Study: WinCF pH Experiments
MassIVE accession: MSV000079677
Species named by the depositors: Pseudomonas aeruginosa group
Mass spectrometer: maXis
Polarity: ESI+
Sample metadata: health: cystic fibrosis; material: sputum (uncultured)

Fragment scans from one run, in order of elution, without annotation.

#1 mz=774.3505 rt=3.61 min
s, >50%:
388.0944, 389.0979, 473.1832, 501.1798, 572.2186
m, 10-50%:
158.0517, 203.0614, 227.1012, 231.0583, 273.0694, 298.1262, 316.1434, 326.1721, 388.1684, 398.2390, 437.1971, 442.2300, 455.1732, 474.2226, 501.3096, 502.1855, 542.3229, 543.3151, 555.2703, 572.3113, 573.2297, 574.2187, 643.2554

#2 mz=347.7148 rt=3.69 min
s, >50%:
110.0698, 223.1543, 251.1488
m, 10-50%:
48.0185, 120.0788, 123.0577, 129.1011, 138.0644, 156.1034, 157.1272, 161.0584, 183.1068, 227.0005, 229.1559, 230.1470, 242.1484, 250.9425, 252.1538, 254.1488, 285.1515, 286.8895, 287.1387, 296.2093, 299.2103, 302.1677, 310.0902, 313.1852, 316.1718

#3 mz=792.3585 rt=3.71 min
s, >50%:
229.1527
m, 10-50%:
230.1555, 328.2259, 541.2265
w, <10%:
142.9796, 148.8354, 183.1445, 187.1392, 201.1542, 204.0855, 215.1355, 215.1588, 260.7444, 263.1315, 288.1502, 351.7064, 356.1714, 389.1877, 426.2380, 443.2867, 505.3192, 515.2019, 527.2825, 557.2231, 604.5467, 658.2994, 690.2370, 741.2668

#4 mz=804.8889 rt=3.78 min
s, >50%:
229.1543
m, 10-50%:
230.1560, 355.1590
w, <10%:
101.0682, 136.0748, 201.1289, 245.0733, 245.1667, 249.2169, 279.1345, 280.1334, 328.2133, 357.2175, 360.1138, 416.2352, 453.2653, 474.3992, 554.7719, 557.2983, 574.3862, 583.3024, 585.3090, 597.3010, 624.3638, 675.3562, 687.3990, 780.3992, 798.3291

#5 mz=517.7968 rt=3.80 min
s, >50%:
120.0826, 173.1264, 201.0867, 201.1242
m, 10-50%:
102.0576, 113.0266, 129.0631, 155.0860, 174.1312, 200.1407, 215.1331, 216.1485, 219.0993, 226.1182, 233.1488, 249.1281, 263.1413, 277.1153, 284.1948, 300.1776, 318.1864, 351.2333, 384.1886, 394.7625, 415.2121, 462.2465, 469.3217, 492.2988

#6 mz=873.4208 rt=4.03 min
s, >50%:
501.1796, 572.2206, 643.2588
m, 10-50%:
102.9350, 240.1688, 272.1583, 273.0641, 274.0932, 279.1311, 302.1503, 341.2575, 370.0850, 373.2435, 388.0979, 397.0856, 445.2010, 449.8645, 465.2346, 473.1854, 502.1797, 512.2145, 514.9895, 533.2371, 574.2170, 587.3444, 594.3174, 644.2552, 645.2619

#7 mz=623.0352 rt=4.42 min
s, >50%:
187.1402, 430.2922, 540.0136, 623.0319
m, 10-50%:
111.0551, 136.0817, 137.0806, 159.0914, 187.0875, 196.1422, 213.0878, 229.1199, 245.9484, 250.1255, 284.1186, 286.9838, 311.1377, 341.1732, 343.1735, 344.8658, 354.7173, 415.9590, 416.3588, 425.2027, 427.2341, 476.1801, 478.9863, 490.1880

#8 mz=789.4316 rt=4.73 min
s, >50%:
229.1530
m, 10-50%:
130.0472, 184.0710, 230.1564, 242.1570, 305.1711, 372.2244, 373.1464, 417.2152, 430.9029, 456.8101, 457.2648, 458.2366, 486.2317, 528.3055, 603.5161, 786.5894, 787.6147
w, <10%:
60.0323, 105.0594, 183.1526, 239.1044, 374.1329, 504.1181, 543.3189, 617.6470, 617.8989, 670.1644

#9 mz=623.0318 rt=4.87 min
s, >50%:
129.1012, 217.1080, 540.0056, 623.0263
m, 10-50%:
142.9487, 157.0451, 191.1441, 200.1097, 201.1204, 211.2031, 228.1401, 245.0795, 249.1824, 284.0685, 311.1238, 311.1974, 318.8390, 320.7763, 333.9569, 335.2149, 354.2047, 356.2540, 402.1962, 498.8387, 500.0870, 558.1292, 577.5060, 586.3145

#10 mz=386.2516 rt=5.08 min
s, >50%:
163.0729, 177.1265
m, 10-50%:
105.0681, 109.1113, 119.0903, 121.0642, 122.1113, 125.1013, 133.0656, 157.1022, 178.0583, 181.0280, 207.0975, 211.8941, 219.1363, 242.1812, 274.0965
w, <10%:
82.9631, 116.0749, 164.0793, 175.0156, 178.1334, 197.1037, 208.8120, 220.1266, 241.1154, 320.1924, 333.2449

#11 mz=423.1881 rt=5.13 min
s, >50%:
190.0471
m, 10-50%:
76.9078, 92.8821, 116.0686, 121.0703, 130.0880, 131.0487, 136.0748, 138.1252, 141.1080, 144.0440, 150.0990, 152.1394, 155.1082, 157.1348, 172.0396, 191.0503, 212.0272, 215.0889, 242.1043, 269.1989, 273.1071, 294.1228, 308.7651, 342.9343, 349.1179, 359.1262, 377.1223

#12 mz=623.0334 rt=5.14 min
s, >50%:
540.0028, 623.0315
m, 10-50%:
151.1431, 157.1348, 186.9680, 203.1835, 213.1633, 240.1135, 240.1505, 265.1991, 279.1915, 280.1588, 292.2304, 313.1733, 314.8937, 333.2442, 346.2330, 354.7211, 362.2973, 363.2867, 397.2047, 423.9863, 440.8961, 447.3682, 476.0007, 478.9603, 479.0648, 558.0140

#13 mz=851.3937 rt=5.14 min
s, >50%:
437.1913
m, 10-50%:
108.0447, 120.0794, 136.0748, 149.0197, 166.0869, 184.0710, 233.1421, 282.1520, 309.2228, 391.0762, 411.1511, 437.2848, 438.1941, 439.1984, 464.2537, 496.9226, 503.0429, 509.0796, 534.2845, 560.9597, 564.9166, 590.9103, 607.4190, 729.3641
w, <10%:
358.0985, 575.3536, 744.1691

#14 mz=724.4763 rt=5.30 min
s, >50%:
437.1907
m, 10-50%:
133.0864, 216.1464, 228.1883, 241.2547, 269.2252, 279.2638, 289.3022, 310.2758, 349.9456, 361.2703, 364.2586, 381.0315, 404.2121, 438.2016, 558.9799, 612.3284
w, <10%:
175.0345, 189.0859, 201.0360, 229.1201, 332.1361, 334.9423, 451.1183, 542.4741, 557.0641, 666.4728, 677.3469

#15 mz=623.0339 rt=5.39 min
s, >50%:
437.1874, 540.0026, 623.0296
m, 10-50%:
119.0862, 120.0788, 147.1163, 162.0971, 164.9260, 173.1541, 186.9763, 197.0957, 209.1141, 228.1884, 237.0863, 261.1043, 267.1907, 270.9926, 293.9016, 305.1574, 357.1922, 363.1647, 363.2937, 404.3201, 415.9586, 502.9320, 545.2113, 558.0104, 621.2986

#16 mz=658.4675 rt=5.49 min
s, >50%:
244.2608
m, 10-50%:
121.0834, 129.1049, 165.1035, 168.0625, 172.1143, 181.1752, 244.1249, 245.2604, 288.2842, 289.1090, 310.2791, 337.2339, 389.1639, 437.1988, 438.2203, 439.1975
w, <10%:
169.0871, 177.0995, 231.1038, 258.9882, 277.1557, 352.1200, 389.2972, 394.9337, 462.9266, 595.0873, 625.3074

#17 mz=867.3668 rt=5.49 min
s, >50%:
453.1659
m, 10-50%:
119.0621, 186.1208, 220.0260, 228.0709, 358.2149, 403.1492, 415.2155, 436.8606, 437.1922, 437.2430, 437.2845, 438.1973, 444.9034, 451.2949, 452.2794, 453.2679, 454.1813, 454.2554, 455.0864, 455.1608, 456.1667, 519.0800, 573.2811, 646.8940, 647.1772, 717.9846, 725.5624

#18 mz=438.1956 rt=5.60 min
s, >50%:
438.1951
m, 10-50%:
303.1173, 304.1201, 372.1134
w, <10%:
107.0080, 115.0772, 119.0970, 130.8759, 136.1282, 148.0774, 171.1225, 173.0259, 175.1108, 184.0091, 193.1833, 222.1543, 247.1409, 251.9514, 282.2758, 286.2000, 291.8400, 309.2195, 337.0993, 365.1143, 378.7456, 387.2297, 422.2244, 429.4643

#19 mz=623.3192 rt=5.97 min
s, >50%:
283.0219, 308.2241, 339.2899, 363.2888, 541.0016
m, 10-50%:
120.0795, 121.1054, 137.0947, 156.0777, 171.0340, 195.1248, 203.0504, 219.1426, 284.0202, 298.1353, 309.1950, 352.2883, 365.2965, 377.1805, 389.2781, 413.3105, 415.2201, 439.1992, 458.0049, 477.2916, 482.2376, 540.0047, 575.5304

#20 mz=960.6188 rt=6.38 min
s, >50%:
522.3533
m, 10-50%:
184.0718, 480.3083, 523.3563, 544.3350
w, <10%:
339.2873, 438.2966, 481.3148, 483.3637, 524.3584

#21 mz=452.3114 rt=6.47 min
s, >50%:
280.2982
m, 10-50%:
98.9867, 100.0754, 107.0881, 109.0989, 111.0799, 112.9933, 123.1172, 131.0122, 137.1341, 144.0773, 163.0345, 163.1539, 181.0762, 228.2060, 230.2525, 242.2434, 253.1578, 281.3028, 298.3099, 299.3080, 311.2568, 314.0721, 339.2201, 339.2849, 378.2697, 379.2907, 393.1897

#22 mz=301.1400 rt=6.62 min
s, >50%:
95.0823, 97.1071, 101.0621, 119.0860, 133.1028, 133.1689, 136.9286, 137.1318, 138.9323, 143.0841, 154.9436, 159.1169, 160.1390, 165.1250, 175.1606, 179.9653, 180.1078, 192.9524, 200.0646, 202.0884, 209.0162, 212.9950, 226.0492, 228.9736, 232.9752, 254.9956, 255.1607
m, 10-50%:
115.1133

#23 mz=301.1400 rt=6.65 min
s, >50%:
109.1023, 123.1217, 136.9303, 154.9445
m, 10-50%:
95.0827, 100.0675, 105.0676, 107.0861, 112.9927, 119.0845, 132.0930, 133.1078, 146.9619, 149.1313, 172.9513, 175.1238, 176.0773, 177.9524, 190.1587, 190.9627, 194.1651, 210.9720, 216.0928, 225.0492, 265.0213, 276.0550, 282.8736, 283.0306

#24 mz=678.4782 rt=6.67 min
s, >50%:
133.0847, 184.0726
m, 10-50%:
165.0907, 177.1118, 221.1354, 247.2065, 291.2339, 292.2329
w, <10%:
105.0045, 121.0682, 127.1495, 130.9851, 147.0788, 167.1029, 178.1219, 209.1098, 212.1402, 217.1286, 219.1249, 253.1418, 255.1569, 264.2610, 265.1600, 273.2150, 335.2577, 383.2812, 487.2749, 575.3253

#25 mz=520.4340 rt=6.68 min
s, >50%:
184.0728, 242.2829
m, 10-50%:
243.2865
w, <10%:
86.0474, 104.1102, 120.0882, 133.0910, 137.1319, 157.1299, 168.1117, 183.0531, 186.0695, 204.0827, 281.8951, 301.1437, 328.2062, 341.3036, 346.7660, 349.6629, 493.3622, 518.3715

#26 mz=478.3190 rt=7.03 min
s, >50%:
478.3181
m, 10-50%:
136.0428, 173.1355, 195.1718, 308.3311, 429.7728
w, <10%:
112.0880, 120.0837, 137.1294, 140.0703, 147.0824, 148.0783, 151.0453, 155.0140, 187.1283, 190.9489, 221.1863, 231.0767, 237.0891, 249.1760, 306.3086, 329.2006, 330.2076, 330.7099, 352.1574, 379.1669, 404.2955, 449.2872

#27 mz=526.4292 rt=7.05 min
s, >50%:
133.0868, 184.0718
m, 10-50%:
104.1083, 177.1086, 185.0742, 258.1173, 271.2804, 327.2065
w, <10%:
63.8900, 105.1127, 114.0898, 134.0857, 148.0744, 150.0649, 164.9208, 181.0282, 184.0009, 186.0721, 192.1126, 204.9127, 222.1482, 229.2162, 230.0880, 246.2135, 256.2978, 339.2776, 345.2350, 478.3384

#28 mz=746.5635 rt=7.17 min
s, >50%:
184.0728
m, 10-50%:
133.0865, 315.2849, 361.2709, 387.2917, 605.5473
w, <10%:
97.1078, 117.0911, 162.1194, 175.1025, 177.1101, 185.0733, 264.0766, 308.2905, 337.2847, 339.2905, 464.3163, 577.5140, 602.5163, 603.5318, 604.5363, 606.5519, 607.5529, 609.5182, 703.4678

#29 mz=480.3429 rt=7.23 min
s, >50%:
308.3306
m, 10-50%:
98.9847, 105.0736, 111.0404, 133.0845, 151.0981, 155.0099, 161.0128, 169.0303, 184.0736, 190.8391, 204.1252, 223.1506, 233.0813, 307.2265, 308.2933, 309.3333, 310.3365, 326.3397, 327.3389
w, <10%:
97.0875, 203.1947, 264.1092, 286.3106, 308.1819, 320.9862, 423.2292, 478.3426

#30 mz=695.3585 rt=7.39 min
s, >50%:
184.0724
m, 10-50%:
133.0862, 138.0527, 170.1174, 185.0836, 224.2059, 261.2484, 270.3120, 274.0834, 305.2472, 325.2668, 378.6793, 385.1588, 395.3249, 396.7490, 423.2251, 534.5093, 551.5239, 552.5345, 581.2335, 582.2407, 583.4729, 613.3314, 637.3090, 653.4374, 674.6740, 693.3735, 693.4572

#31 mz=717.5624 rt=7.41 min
s, >50%:
184.0732
m, 10-50%:
133.0850, 177.1102, 185.0749, 503.2997, 577.5162
w, <10%:
113.9559, 134.0908, 221.1396, 337.2671, 405.3110, 504.3151, 659.2873

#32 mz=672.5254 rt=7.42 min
s, >50%:
133.0858, 177.1110
m, 10-50%:
134.0893, 134.1731, 135.1026, 138.0550, 144.0653, 177.0730, 184.0732, 184.1222, 186.0766, 221.1425, 262.0362, 264.2682, 267.1220, 268.1268, 270.3085, 311.2525, 313.2660, 323.1798, 368.3761, 393.3080, 415.2690, 418.2549, 459.2779, 460.2894, 598.2726
w, <10%:
132.8914

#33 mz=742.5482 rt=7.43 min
s, >50%:
184.0721
m, 10-50%:
601.5118, 603.5347, 605.5506
w, <10%:
105.0736, 107.0840, 162.9559, 164.0070, 184.1222, 186.0828, 189.1677, 204.0774, 246.2227, 264.2598, 265.2540, 270.3120, 307.2834, 310.3124, 311.2822, 333.2088, 339.3142, 359.2465, 363.3194, 396.3572, 442.2826, 602.5215, 604.5339, 703.4632

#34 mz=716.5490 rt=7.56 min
s, >50%:
184.0730
m, 10-50%:
133.0861, 177.1109, 577.5178
w, <10%:
110.0477, 117.0995, 118.9233, 124.9986, 146.9787, 147.9926, 161.1270, 185.0775, 198.0957, 220.9498, 221.1378, 222.1422, 285.2704, 309.1921, 338.2130, 355.0355, 355.1254, 405.3314, 413.7911, 568.4416, 576.4963, 578.3611, 578.5212, 659.2954

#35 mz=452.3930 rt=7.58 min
s, >50%:
133.0851, 195.1218
m, 10-50%:
109.1017, 110.0726, 113.0008, 124.1182, 127.9159, 129.0763, 129.0999, 133.0517, 134.0901, 135.0793, 144.0986, 161.1289, 169.0456, 177.1121, 217.1018, 239.1499, 239.1961, 240.1505, 241.1502, 241.1831, 253.1639, 270.3183, 284.1986, 309.2398, 331.3243, 341.2991

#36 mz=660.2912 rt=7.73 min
s, >50%:
323.1829, 379.2816, 660.2900
m, 10-50%:
107.0512, 132.1044, 149.0610, 169.0976, 184.0711, 252.2637, 303.2226, 304.2816, 308.1053, 310.2023, 317.2013, 322.8660, 357.1926, 361.2577, 381.2859, 388.2002, 391.0408, 403.1535, 434.1563, 471.2655, 504.0644, 599.3647, 640.3288, 642.1308, 657.4379

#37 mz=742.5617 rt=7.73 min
s, >50%:
184.0730
m, 10-50%:
601.5179, 605.5509
w, <10%:
138.0542, 185.0769, 204.0847, 265.2542, 603.5312, 604.5422

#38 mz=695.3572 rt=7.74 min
s, >50%:
184.0726
m, 10-50%:
166.0971, 185.0724, 186.0802, 204.0912, 239.1535, 267.2684, 311.2926, 325.2813, 363.2060, 363.2818, 370.2481, 390.3022, 391.1942, 412.1755, 525.2214, 548.2692, 552.5287, 559.6846, 581.2460, 620.5600, 637.3109, 638.2932, 693.3320, 693.5491
w, <10%:
123.1151, 395.3213, 517.3157

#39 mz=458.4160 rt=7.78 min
s, >50%:
174.1476
m, 10-50%:
95.0845, 98.0958, 127.0765, 127.1505, 129.0989, 132.1065, 153.1264, 156.1362, 157.1370, 162.9532, 174.0835, 175.1920, 192.1592, 193.1745, 196.1002, 197.1064, 247.2466, 249.1255, 325.3071, 325.3920, 326.3129, 327.3156, 353.8900, 440.3655, 440.4312, 441.4131, 458.4160

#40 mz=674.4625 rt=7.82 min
s, >50%:
184.0725, 323.1816
m, 10-50%:
267.1218, 311.2539, 324.1875, 379.2471, 415.1762, 433.1850, 471.2380, 489.2474, 527.2991, 528.2963
w, <10%:
124.9955, 163.1107, 185.0775, 265.2714, 268.1246, 324.0276, 325.1857, 390.2745, 416.1729, 433.2333, 434.1828, 472.2408, 490.2467, 515.3145, 528.3553, 545.3227

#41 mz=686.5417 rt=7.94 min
s, >50%:
184.0718
m, 10-50%:
133.0845, 177.1124
w, <10%:
98.9847, 136.1049, 222.7499, 283.1812, 613.2627

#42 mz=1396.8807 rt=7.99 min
s, >50%:
760.5834
m, 10-50%:
184.0725, 756.5418, 758.5701, 759.5674, 759.6309, 761.5895, 762.5951
w, <10%:
185.0824, 741.2534, 755.2599, 757.5472, 758.4864, 758.6561, 763.5839, 764.5461, 1262.4187, 1292.8699

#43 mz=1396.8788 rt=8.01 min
s, >50%:
760.5838
m, 10-50%:
184.0745, 508.3799, 546.3901, 570.2202, 602.3539, 689.8555, 748.8231, 756.5583, 756.6982, 757.5678, 758.5682, 758.6790, 760.6841, 761.5923, 762.5891, 763.6022, 772.5832, 782.5698, 831.6904, 1225.2102, 1262.4556, 1301.5060, 1330.0875
w, <10%:
842.5263, 1253.9945, 1269.4714, 1280.6079

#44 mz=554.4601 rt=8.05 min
s, >50%:
133.0858
m, 10-50%:
134.0888, 141.1597, 177.1133, 212.2439, 239.1503, 242.0945
w, <10%:
74.0857, 82.9775, 116.0791, 127.1494, 128.1565, 131.0712, 134.8853, 155.0113, 155.0979, 169.1895, 193.1551, 214.1362, 235.1217, 239.0577, 250.1178, 287.3330, 299.2951, 327.2014, 355.0719, 419.1862, 449.3876

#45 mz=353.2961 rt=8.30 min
s, >50%:
184.0728
m, 10-50%:
95.0533, 95.0804, 113.0557, 115.1108, 123.0441, 123.1157, 129.1010, 130.1578, 141.1099, 148.0875, 151.1460, 163.1509, 165.1296, 172.1334, 173.0958, 202.1245, 220.0726, 223.2005, 226.2518, 247.2118, 256.2629, 262.1931, 291.3060, 305.2776, 305.8962, 309.2777, 310.2328

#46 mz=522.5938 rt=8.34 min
s, >50%:
522.5954
m, 10-50%:
151.0720, 168.1113, 184.0714, 231.1761, 264.2769, 268.3010, 327.2255, 476.3443, 481.4075, 520.5660
w, <10%:
115.1089, 139.1126, 145.0857, 165.1631, 204.9038, 217.0813, 223.0880, 258.2783, 270.3098, 284.2943, 287.1821, 294.2860, 311.2915, 367.3806, 476.3096, 480.5139, 519.3965

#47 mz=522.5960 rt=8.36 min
s, >50%:
522.5944
m, 10-50%:
138.0537, 184.0699, 499.9663
w, <10%:
112.0795, 116.1156, 147.1208, 151.1405, 167.1052, 168.1707, 181.1296, 209.0964, 236.1349, 236.2327, 237.2354, 242.2340, 243.1661, 256.2507, 256.2921, 341.3088, 348.3700, 401.2633, 439.3734, 473.3600, 479.2743, 480.5033, 505.4080, 520.5753

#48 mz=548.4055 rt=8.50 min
s, >50%:
376.3909, 394.4027
m, 10-50%:
119.0837, 120.9673, 133.0651, 154.9645, 155.0063, 164.9332, 177.0999, 183.0662, 185.0807, 209.1135, 225.0726, 250.1241, 270.3150, 284.2824, 300.7626, 321.2209, 336.3690, 352.3174, 377.3974, 395.4013, 399.7395, 474.3727, 474.4384, 476.3833, 531.3883
w, <10%:
473.3165

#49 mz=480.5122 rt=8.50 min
s, >50%:
480.5121
m, 10-50%:
149.1262, 163.1435, 184.0707, 226.2521, 230.2311, 232.0806, 237.1806, 239.1438, 240.2610, 254.2835, 256.2563, 282.3305, 291.1843, 315.1472, 327.1584, 339.2954, 353.3778, 355.1100, 405.4229, 450.4629, 461.2383, 464.5184, 465.5043
w, <10%:
115.0705, 169.0999, 228.2298, 432.4260

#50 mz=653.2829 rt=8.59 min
s, >50%:
597.2183, 653.2849
m, 10-50%:
99.0251, 139.0589, 172.1353, 229.1409, 237.1626, 253.1200, 258.2755, 311.0927, 329.0992, 330.0980, 331.0969, 385.1579, 386.1427, 409.0606, 410.0675, 441.2884, 459.1027, 531.3296, 541.1577, 542.1522, 545.5356, 559.2567, 598.2234, 598.2874, 599.2186, 617.3453

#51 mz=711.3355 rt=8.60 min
s, >50%:
184.0729
m, 10-50%:
185.0759, 186.0776, 653.2923
w, <10%:
89.9196, 122.9189, 123.1174, 185.2081, 187.0794, 306.1823, 306.2692, 337.2706, 337.3217, 470.3337, 566.5523, 567.5594, 675.2423
